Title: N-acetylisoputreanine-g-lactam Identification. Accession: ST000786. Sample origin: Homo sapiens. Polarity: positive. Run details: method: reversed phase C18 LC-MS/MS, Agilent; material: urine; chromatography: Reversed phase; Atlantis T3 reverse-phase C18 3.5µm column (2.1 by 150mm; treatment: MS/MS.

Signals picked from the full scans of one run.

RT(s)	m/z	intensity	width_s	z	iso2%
1881	195.137	1.2e4	24	-	-
1881	365.233	1.9e4	8	1	-
1881	821.409	1.1e4	10	1	-
1881	273.195	1.0e4	8	-	-
1882	255.188	1.9e4	7	1	-
1882	449.256	1.5e4	15	-	-
1882	659.383	1.5e4	9	1	16
1883	156.140	6.0e4	8	-	-
1883	331.232	2.6e4	24	-	-
1883	224.129	2.1e4	8	-	-
1883	349.237	1.9e4	26	1	-
1883	358.259	1.4e4	23	-	-
1883	430.302	1.3e4	5	-	-
1883	262.182	1.3e4	7	-	-
1883	471.229	1.2e4	14	-	-
1883	271.186	1.1e4	6	-	-
1883	114.128	5.7e4	9	1	-
1883	160.135	3.8e4	9	-	-
1883	184.136	3.6e4	9	-	-
1884	450.244	5.0e4	13	-	-
1884	466.318	4.5e4	7	-	-
1884	62.049	1.8e4	158	-	-
1885	267.134	1.9e4	15	-	-
1885	415.225	1.6e4	19	-	-
1886	221.190	3.8e4	7	1	-
1886	412.235	1.3e4	5	-	-
1886	532.338	1.1e4	9	-	-
1886	397.218	1.0e4	11	-	-
1886	161.134	9.7e3	11	-	-
1887	239.185	2.9e4	5	-	-
1887	433.239	1.9e4	11	-	-
1887	143.108	1.4e4	11	-	-
1887	360.269	1.4e4	4	-	-
1887	706.416	1.1e4	7	1	19
1887	456.240	9.7e3	9	-	-
1887	257.164	4.4e4	9	1	48
1888	456.105	2.4e4	8	1	10
1889	493.250	3.1e4	11	-	-
1889	432.235	2.3e4	11	-	-
1889	298.185	1.6e4	11	-	-
1889	494.266	1.4e4	10	-	-
1889	179.140	1.3e4	3	-	-
1889	313.200	1.1e4	3	-	-
1889	241.153	1.8e4	16	-	-
1890	197.123	6.7e4	9	1	-
1890	570.322	1.3e4	9	1	28
1891	215.134	4.4e4	10	-	-
1891	237.136	1.8e4	5	-	-
1891	488.261	1.8e4	8	-	-
1891	167.111	1.5e4	11	-	-
1891	277.178	1.2e4	7	1	-
1891	289.175	1.0e4	9	-	-
1891	539.264	9.7e3	10	-	-
1891	367.247	1.4e4	10	-	-
1891	518.302	1.3e4	32	-	-
1891	283.179	1.1e4	19	-	-
1892	327.170	1.3e4	9	-	-
1893	214.148	1.1e4	8	-	-
1893	489.278	9.6e3	9	-	-
1894	327.167	1.3e4	5	-	-
1895	560.315	3.8e4	16	1	-
1895	363.219	2.0e4	11	-	-
1897	257.169	2.3e4	6	-	-
1897	347.224	1.2e4	9	-	-
1897	473.248	1.0e4	6	-	-
1898	420.233	1.9e4	11	-	-
1898	329.212	1.4e4	10	-	-
1898	425.184	1.0e4	10	-	-
1899	291.132	1.4e4	5	-	-
1899	399.148	1.1e4	5	-	-
1899	221.178	1.1e4	6	-	-
1899	368.248	3.1e4	9	-	-
1899	499.341	1.9e4	9	-	-
1899	227.164	1.8e4	3	1	-
1899	286.172	1.4e4	7	-	-
1899	269.154	1.1e4	3	-	-
1899	369.246	1.0e4	4	-	-
1900	482.317	3.6e4	9	1	14
1900	251.138	1.8e4	5	-	-
1900	605.334	1.3e4	30	-	-
1900	318.213	1.3e4	12	-	-
1900	233.131	1.1e4	5	1	-
1900	451.249	1.1e4	30	-	-
1900	287.183	1.1e4	4	-	-
1901	330.263	2.2e4	35	-	-
1901	507.269	1.1e4	29	-	-
1903	360.270	1.2e4	3	-	-
1903	527.290	1.1e4	14	1	-
1903	399.156	1.0e4	3	-	-
1903	378.230	1.0e4	13	-	-
1903	281.180	1.0e4	71	-	-
1903	257.174	1.0e4	4	1	-
1905	306.145	2.9e4	5	-	-
1905	384.278	2.3e4	21	-	-
1905	526.295	1.2e4	11	-	-
1905	298.203	1.2e4	7	-	-
1907	363.201	9.8e3	9	-	-
1907	362.191	3.6e4	8	-	-
1907	313.185	1.1e4	10	-	-
1907	194.070	1.0e4	10	-	-
